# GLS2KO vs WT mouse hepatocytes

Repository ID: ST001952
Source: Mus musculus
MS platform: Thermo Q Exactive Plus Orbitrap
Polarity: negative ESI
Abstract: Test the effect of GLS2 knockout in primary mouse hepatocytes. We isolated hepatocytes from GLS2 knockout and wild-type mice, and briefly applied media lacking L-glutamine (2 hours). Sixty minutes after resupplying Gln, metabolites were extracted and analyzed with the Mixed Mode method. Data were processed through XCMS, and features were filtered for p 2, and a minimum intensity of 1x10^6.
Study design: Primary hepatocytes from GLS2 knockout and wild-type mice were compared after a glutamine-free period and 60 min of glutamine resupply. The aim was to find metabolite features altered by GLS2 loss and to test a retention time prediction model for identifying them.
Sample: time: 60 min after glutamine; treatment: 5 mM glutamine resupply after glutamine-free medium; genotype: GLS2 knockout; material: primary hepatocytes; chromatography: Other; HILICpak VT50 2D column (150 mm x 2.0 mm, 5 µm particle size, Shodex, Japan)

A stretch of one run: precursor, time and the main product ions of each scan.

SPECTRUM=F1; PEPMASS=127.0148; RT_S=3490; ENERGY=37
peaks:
126.9051 9999
127.0497 53

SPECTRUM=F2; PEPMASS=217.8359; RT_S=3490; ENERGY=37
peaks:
217.8363 9999
126.9053 7211
86.1690 674
104.6127 605
83.9264 577
171.6671 563

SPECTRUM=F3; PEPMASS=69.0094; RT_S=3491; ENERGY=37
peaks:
69.0094 9999
53.5761 368
62.2947 335

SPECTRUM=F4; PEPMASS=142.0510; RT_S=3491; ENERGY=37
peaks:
55.8333 9999
64.5751 9918

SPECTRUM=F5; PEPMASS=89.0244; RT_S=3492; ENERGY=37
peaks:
89.0244 9999
50.0328 1117
70.9795 980

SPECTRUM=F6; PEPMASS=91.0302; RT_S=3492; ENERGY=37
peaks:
91.0302 9999
52.7565 1072
74.8653 991
72.8141 975
81.2641 922
89.3781 920

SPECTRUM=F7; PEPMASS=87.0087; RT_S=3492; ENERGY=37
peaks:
87.0083 9999
65.6963 9618
58.1824 8027
61.7357 7782
73.8882 7763
51.3034 7665
54.2501 7665

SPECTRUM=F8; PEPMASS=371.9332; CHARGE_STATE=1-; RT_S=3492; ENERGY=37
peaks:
126.9052 9999

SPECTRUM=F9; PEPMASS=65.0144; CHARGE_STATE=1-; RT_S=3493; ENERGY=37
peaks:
65.0145 9999
64.0066 575
65.0679 56

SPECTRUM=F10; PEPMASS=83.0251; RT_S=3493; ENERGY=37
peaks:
83.0251 9999
72.9496 287
62.7669 247
59.2596 234
54.4531 199

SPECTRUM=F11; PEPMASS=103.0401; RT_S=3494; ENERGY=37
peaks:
59.0137 9999
71.3101 784
103.0398 452
52.8373 325
67.8634 307

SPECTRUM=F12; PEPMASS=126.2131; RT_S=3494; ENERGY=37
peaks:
126.2157 9999
55.7741 1659
77.5370 1620
63.0157 1404
